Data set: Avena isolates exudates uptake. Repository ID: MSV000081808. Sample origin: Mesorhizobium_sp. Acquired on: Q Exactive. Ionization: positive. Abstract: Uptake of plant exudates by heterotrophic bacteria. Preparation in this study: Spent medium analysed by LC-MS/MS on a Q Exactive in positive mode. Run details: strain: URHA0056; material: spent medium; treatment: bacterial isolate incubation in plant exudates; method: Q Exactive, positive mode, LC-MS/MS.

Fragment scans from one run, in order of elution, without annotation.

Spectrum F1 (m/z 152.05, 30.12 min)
over 25%: [152.0478]
5 to 25%: [58.0662, 59.0740]
up to 5%: [65.9596, 93.0709, 105.0136, 113.8502]

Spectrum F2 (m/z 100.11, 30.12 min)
over 25%: [55.0553, 56.9659, 59.0615, 83.0865, 100.1129]
5 to 25%: [71.9528]

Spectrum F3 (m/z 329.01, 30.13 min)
over 25%: [98.9850, 174.9930]
5 to 25%: [176.9897, 252.9978]
up to 5%: [88.0765]

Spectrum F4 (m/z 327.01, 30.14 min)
over 25%: [98.9850, 174.9928]
5 to 25%: [251.0009]
up to 5%: [52.0331, 70.1035, 107.0494, 128.9543, 138.8254]

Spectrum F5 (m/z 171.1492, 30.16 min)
over 25%: [72.0454, 89.0718, 171.1497]
5 to 25%: [83.0865]
up to 5%: [55.0554, 94.9475, 114.9619, 116.9376]

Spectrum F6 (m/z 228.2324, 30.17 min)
over 25%: [228.2332]
5 to 25%: [83.0866]
up to 5%: [111.0443, 128.9540, 147.0654, 170.0051, 212.8770]

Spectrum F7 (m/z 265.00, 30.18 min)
over 25%: [223.9777, 241.9884, 256.0039]
up to 5%: [66.0677, 109.8718]

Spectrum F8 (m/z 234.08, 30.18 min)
over 25%: [128.9539, 144.9937, 234.0770]
5 to 25%: [88.0226, 112.0740, 149.0607, 195.9773, 205.1231]

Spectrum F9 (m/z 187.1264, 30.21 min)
over 25%: [88.0224, 163.0186, 181.0295, 187.1270]
5 to 25%: [83.0865, 130.9390, 182.0332]
up to 5%: [105.0492, 128.9543, 164.0217]

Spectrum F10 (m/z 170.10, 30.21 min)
over 25%: [72.0454, 89.0718, 170.0972]
5 to 25%: [83.0865]
up to 5%: [92.0505, 93.0581, 114.9620]

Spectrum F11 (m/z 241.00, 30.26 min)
over 25%: [213.9932, 223.9782, 232.0040]
5 to 25%: [147.0486, 210.8752]

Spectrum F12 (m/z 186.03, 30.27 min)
over 25%: [88.0224, 163.0187, 181.0293]
5 to 25%: [83.0866]
up to 5%: [128.9543, 130.9391, 138.0558, 139.0186, 145.0085, 164.0226]

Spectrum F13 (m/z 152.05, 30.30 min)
over 25%: [152.0478]
5 to 25%: [58.0662, 59.0740]
up to 5%: [89.0605, 120.8400]

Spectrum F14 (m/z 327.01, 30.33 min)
over 25%: [98.9850, 174.9928]
5 to 25%: [251.0012]
up to 5%: [235.7428, 264.8605]

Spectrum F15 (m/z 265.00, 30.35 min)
over 25%: [223.9776, 241.9882, 256.0036]
up to 5%: [108.0428, 134.8277, 196.9671, 214.9776, 237.9944, 255.9792]

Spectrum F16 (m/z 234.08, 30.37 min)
over 25%: [128.9539, 144.9932, 234.0768]
5 to 25%: [112.0737, 149.0604, 179.1063, 193.1315]

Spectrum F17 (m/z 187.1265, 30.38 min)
over 25%: [88.0225, 163.0187, 181.0293, 187.1271]
5 to 25%: [83.0865, 128.9540, 142.0692, 164.0219]
up to 5%: [130.9394, 182.0327]

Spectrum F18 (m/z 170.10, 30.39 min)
over 25%: [72.0455, 89.0719, 170.0971]
5 to 25%: [83.0866]
up to 5%: [80.0233, 81.9480, 114.9621]

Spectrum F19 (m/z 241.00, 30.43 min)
over 25%: [213.9936, 223.9779, 232.0032]
5 to 25%: [202.9467, 213.2057]

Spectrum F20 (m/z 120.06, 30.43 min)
over 25%: [120.0564]
up to 5%: [65.0399, 92.0507]

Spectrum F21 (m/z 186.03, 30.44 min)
over 25%: [88.0224, 163.0188, 181.0293]
up to 5%: [83.0866, 121.0083, 128.9541, 130.9392, 139.0193, 164.0218, 182.0328]

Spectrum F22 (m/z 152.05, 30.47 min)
over 25%: [152.0479]
5 to 25%: [58.0662, 59.0741]
up to 5%: [89.0602, 97.9877, 124.0759, 137.9850]

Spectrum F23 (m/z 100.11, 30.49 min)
over 25%: [55.0554, 56.9659, 59.0616, 83.0865, 100.1129]
5 to 25%: [58.0299, 71.9529]
up to 5%: [80.9547, 94.0805]

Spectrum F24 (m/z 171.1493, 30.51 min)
over 25%: [89.0718, 171.1498]
5 to 25%: [72.0454]
up to 5%: [55.0553, 68.9311, 83.0865, 93.0584, 98.9859, 114.9625]

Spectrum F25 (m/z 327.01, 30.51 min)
over 25%: [98.9850, 174.9929]
5 to 25%: [251.0010]
up to 5%: [98.1099, 128.9535]

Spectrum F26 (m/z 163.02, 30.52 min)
over 25%: [105.0343, 163.0190]
5 to 25%: [125.1369, 136.9503, 139.0188, 150.8092]

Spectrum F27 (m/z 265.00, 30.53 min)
over 25%: [223.9776, 241.9882, 256.0039]
up to 5%: [108.0604, 196.9663, 212.8694, 243.1748]

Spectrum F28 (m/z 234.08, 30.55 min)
over 25%: [128.9541, 144.9933, 234.0769]
5 to 25%: [88.0224, 112.0735, 205.1219]
up to 5%: [73.8754, 143.1755, 202.8115, 222.0217]

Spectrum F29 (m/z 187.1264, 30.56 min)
over 25%: [88.0224, 163.0188, 181.0293, 187.1269]
5 to 25%: [83.0864, 128.9541, 142.0689]
up to 5%: [130.9388, 164.0220, 182.0330]

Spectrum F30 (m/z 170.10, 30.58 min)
over 25%: [72.0453, 89.0718, 170.0969]
up to 5%: [83.0865, 92.0504, 93.0584, 109.0657, 112.1012, 114.9619, 134.9923]

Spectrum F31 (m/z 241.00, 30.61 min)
over 25%: [213.9933, 223.9777, 232.0040]
5 to 25%: [54.9959, 78.9351]

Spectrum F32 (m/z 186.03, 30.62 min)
over 25%: [88.0225, 163.0188, 181.0294]
5 to 25%: [83.0865]
up to 5%: [121.0086, 128.9545, 130.9397, 139.0188, 164.0220, 182.0329]

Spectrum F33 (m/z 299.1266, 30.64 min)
over 25%: [130.9391, 187.0018]
5 to 25%: [153.0141, 212.1188, 243.0649]
up to 5%: [95.9158, 163.1328, 212.8701, 259.9822, 291.8497]

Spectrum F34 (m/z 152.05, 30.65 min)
over 25%: [152.0479]
5 to 25%: [58.0662, 59.0741]
up to 5%: [131.9929]

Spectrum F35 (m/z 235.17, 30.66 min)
over 25%: [235.1700]
5 to 25%: [128.9540, 144.9938, 179.1074]
up to 5%: [59.0015]

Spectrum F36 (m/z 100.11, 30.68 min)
over 25%: [55.0554, 56.9659, 59.0614, 83.0864, 100.1129]
5 to 25%: [71.9529]
up to 5%: [96.0413, 97.0588]

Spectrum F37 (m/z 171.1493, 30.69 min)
over 25%: [89.0719, 171.1498]
5 to 25%: [72.0454, 83.0865]
up to 5%: [55.0554, 90.0753, 114.9620]

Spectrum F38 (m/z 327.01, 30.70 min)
over 25%: [98.9850, 174.9928]
5 to 25%: [251.0009]
up to 5%: [128.9544, 204.0304, 289.0457, 297.2193]

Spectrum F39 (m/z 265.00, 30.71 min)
over 25%: [223.9778, 241.9883, 256.0039]
up to 5%: [74.0966, 180.0244, 214.9765, 222.1689, 237.9944]

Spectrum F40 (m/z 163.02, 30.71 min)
over 25%: [105.0341, 163.0188]
5 to 25%: [79.0391, 112.9686, 135.0450, 136.9507, 139.0183]
up to 5%: [62.0077]

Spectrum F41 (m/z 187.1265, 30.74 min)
over 25%: [88.0225, 163.0188, 181.0291, 187.1270]
5 to 25%: [83.0865, 128.9541, 130.9389, 142.0688, 182.0331]
up to 5%: [105.0489]

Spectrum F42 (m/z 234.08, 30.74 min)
over 25%: [128.9541, 144.9936, 234.0768]
5 to 25%: [112.0739, 179.1079, 205.1236]
up to 5%: [88.0222]

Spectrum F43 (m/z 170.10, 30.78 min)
over 25%: [72.0454, 89.0718, 170.0971]
5 to 25%: [83.0867]
up to 5%: [64.9363, 92.0503, 93.0585, 114.9622]

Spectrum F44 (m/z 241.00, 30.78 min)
over 25%: [213.9927, 223.9778, 232.0034]
5 to 25%: [79.8810, 110.0188, 122.9156]

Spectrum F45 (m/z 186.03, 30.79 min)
over 25%: [88.0225, 163.0188, 181.0294]
5 to 25%: [139.0186]
up to 5%: [83.0865, 121.0085, 128.9540, 130.9392, 145.0080, 182.0338]

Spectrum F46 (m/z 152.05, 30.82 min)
over 25%: [152.0479]
5 to 25%: [58.0663, 59.0741]
up to 5%: [61.9120]

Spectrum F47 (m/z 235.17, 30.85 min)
over 25%: [235.1702]
5 to 25%: [128.9541, 144.9930]
up to 5%: [57.0709, 63.0126, 179.1080, 212.8738]

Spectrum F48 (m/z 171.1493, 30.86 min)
over 25%: [89.0719, 171.1499]
5 to 25%: [72.0454, 83.0865]
up to 5%: [90.0747, 114.9627, 116.9762, 120.0244, 168.8103]

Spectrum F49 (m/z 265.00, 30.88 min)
over 25%: [223.9779, 241.9883, 256.0040]
up to 5%: [90.9586, 170.9819, 184.8999, 212.8790]

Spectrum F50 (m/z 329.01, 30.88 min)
over 25%: [98.9850, 174.9926]
5 to 25%: [176.9898, 252.9983]
up to 5%: [101.8667, 201.8244, 212.8855, 241.0593, 251.0018]

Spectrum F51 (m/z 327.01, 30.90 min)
over 25%: [98.9849, 174.9929]
5 to 25%: [251.0008]
up to 5%: [71.8864, 112.0023, 128.9543, 148.0555, 236.8312, 244.9323, 314.7968]

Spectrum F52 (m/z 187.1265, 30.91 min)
over 25%: [88.0225, 163.0188, 181.0295, 187.1270]
5 to 25%: [83.0864, 164.0220, 182.0326]
up to 5%: [105.0487, 128.9541, 142.0692]

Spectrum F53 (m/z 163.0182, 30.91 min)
over 25%: [105.0343, 163.0190]
5 to 25%: [121.0077, 125.8386, 136.9503, 139.0189]
up to 5%: [55.8988, 125.8285]

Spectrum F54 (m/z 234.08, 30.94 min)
over 25%: [128.9541, 144.9936, 234.0771]
5 to 25%: [85.9804, 112.0742, 149.0601, 179.1074, 205.1235, 212.8830]
up to 5%: [197.1797]

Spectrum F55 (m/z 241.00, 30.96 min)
over 25%: [213.9927, 223.9773, 232.0042]
5 to 25%: [54.0347, 158.1543, 222.7594]

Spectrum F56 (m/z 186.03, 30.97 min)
over 25%: [88.0225, 163.0188, 181.0294]
up to 5%: [83.0865, 121.0083, 128.9543, 130.9386, 139.0189, 164.0217]

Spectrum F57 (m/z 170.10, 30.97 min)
over 25%: [72.0454, 89.0719, 170.0971]
up to 5%: [56.9020, 83.0865, 92.0506, 93.0582, 154.1618, 156.1961]

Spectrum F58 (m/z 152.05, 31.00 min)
over 25%: [152.0479]
5 to 25%: [58.0663, 59.0741]
up to 5%: [93.0711]

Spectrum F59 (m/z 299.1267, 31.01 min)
over 25%: [130.9391, 187.0020]
5 to 25%: [243.0658]
up to 5%: [50.0145, 63.9013, 93.9880, 153.0139]

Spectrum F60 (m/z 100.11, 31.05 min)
over 25%: [55.0554, 56.9658, 59.0614, 83.0864, 100.1129]
5 to 25%: [55.0576, 69.0343, 71.9528, 81.0018, 93.9924]
